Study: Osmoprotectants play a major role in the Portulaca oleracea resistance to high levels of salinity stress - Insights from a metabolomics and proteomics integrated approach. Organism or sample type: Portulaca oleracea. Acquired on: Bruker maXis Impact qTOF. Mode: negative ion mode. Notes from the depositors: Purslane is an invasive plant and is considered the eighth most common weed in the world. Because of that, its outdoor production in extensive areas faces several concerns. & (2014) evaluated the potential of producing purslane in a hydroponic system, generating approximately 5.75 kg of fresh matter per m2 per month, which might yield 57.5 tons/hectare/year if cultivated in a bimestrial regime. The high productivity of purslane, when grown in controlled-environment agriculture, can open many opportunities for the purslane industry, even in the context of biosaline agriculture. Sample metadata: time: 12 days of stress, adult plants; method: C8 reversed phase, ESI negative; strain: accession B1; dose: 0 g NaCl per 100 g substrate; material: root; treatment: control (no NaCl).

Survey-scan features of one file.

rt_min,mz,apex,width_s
16.59,265.1,7.5e2,3
16.68,433.3,5.0e4,5
16.70,394.2,8.6e2,16
16.71,117.9,9.3e2,11
16.71,491.2,7.4e2,10
16.73,433.3,7.2e4,5
16.73,501.2,1.1e4,10
16.73,517.2,1.7e3,11
16.74,121.0,9.0e2,9
16.75,434.3,1.5e4,8
16.75,569.2,1.4e3,12
16.75,506.3,7.5e2,7
16.77,297.2,1.9e3,64
16.81,121.0,6.2e2,3
16.85,393.2,6.3e3,11
16.85,157.0,6.8e2,9
16.85,379.2,1.0e3,17
16.85,212.9,5.7e2,4
16.86,529.1,1.0e3,6
16.87,181.0,3.3e3,12
16.88,394.2,1.1e3,17
16.88,249.0,6.6e3,10
16.88,316.9,4.4e3,7
16.88,384.9,2.3e3,6
16.88,461.2,8.8e2,10
16.89,452.9,1.1e3,5
16.90,536.9,6.7e2,2
16.90,113.0,1.7e4,14
16.90,306.9,7.6e2,5
16.91,117.9,6.9e2,3
16.92,400.9,1.7e3,8
16.92,468.9,1.0e3,6
16.93,238.9,8.1e2,3
16.94,312.2,7.2e2,3
16.95,484.9,7.6e2,6
16.95,416.9,1.4e3,7
16.96,157.0,8.5e2,5
16.97,332.9,2.9e3,8
16.97,103.0,1.0e3,14
16.97,432.9,8.2e2,3
16.98,348.9,1.8e3,6
16.98,364.9,7.2e2,2
16.98,264.9,3.3e3,7
16.98,129.0,2.9e3,6
16.98,280.9,1.8e3,5
16.99,196.9,1.4e3,6
17.02,409.1,1.5e3,7
17.02,333.1,1.1e3,3
17.02,84.0,8.6e2,9
17.03,410.2,7.2e2,2
17.03,130.0,1.4e3,13
17.04,325.2,4.2e4,3
17.04,311.2,6.6e3,3
17.04,297.2,3.7e3,2
17.04,322.0,6.0e2,3
17.04,265.1,1.0e4,3
17.05,231.9,1.8e3,1
17.05,187.9,1.0e3,6
17.05,100.9,9.7e2,2
17.06,90.9,3.1e3,2
17.06,146.9,1.5e3,3
17.06,134.9,1.2e3,5
17.06,340.9,8.2e3,2
17.06,342.9,5.6e3,2
17.06,192.9,5.1e3,2
17.06,194.9,1.9e3,2
17.06,344.9,1.5e3,2
17.06,322.9,1.4e3,2
17.07,337.9,1.4e3,1
17.07,488.8,1.3e3,2
17.07,189.9,1.2e3,2
17.07,235.9,1.0e3,3
17.07,324.9,5.4e2,1
17.07,338.9,1.6e3,3
17.07,179.0,7.8e2,3
17.08,152.9,6.8e2,1
17.10,297.2,1.1e3,7
17.13,326.8,1.1e3,8
17.13,328.8,6.2e2,5
17.14,170.9,1.1e3,7
17.14,172.9,7.0e2,3
17.15,180.9,2.3e3,11
17.20,190.9,4.9e3,11
17.20,146.9,2.7e3,11
17.20,171.9,1.0e3,8
17.20,262.9,7.2e2,4
17.21,453.8,6.0e2,5
17.21,336.9,2.2e3,8
17.21,102.9,1.4e3,11
17.22,317.9,6.9e2,4
17.23,207.9,9.1e2,10
17.23,469.8,7.0e2,2
17.23,498.8,9.2e2,4
17.26,160.8,1.8e3,2
17.26,162.8,1.7e3,2
17.26,197.8,1.5e3,2
17.26,205.8,1.1e3,2
17.27,157.9,1.4e3,2
17.27,195.8,1.1e3,1
17.27,159.9,9.1e2,2
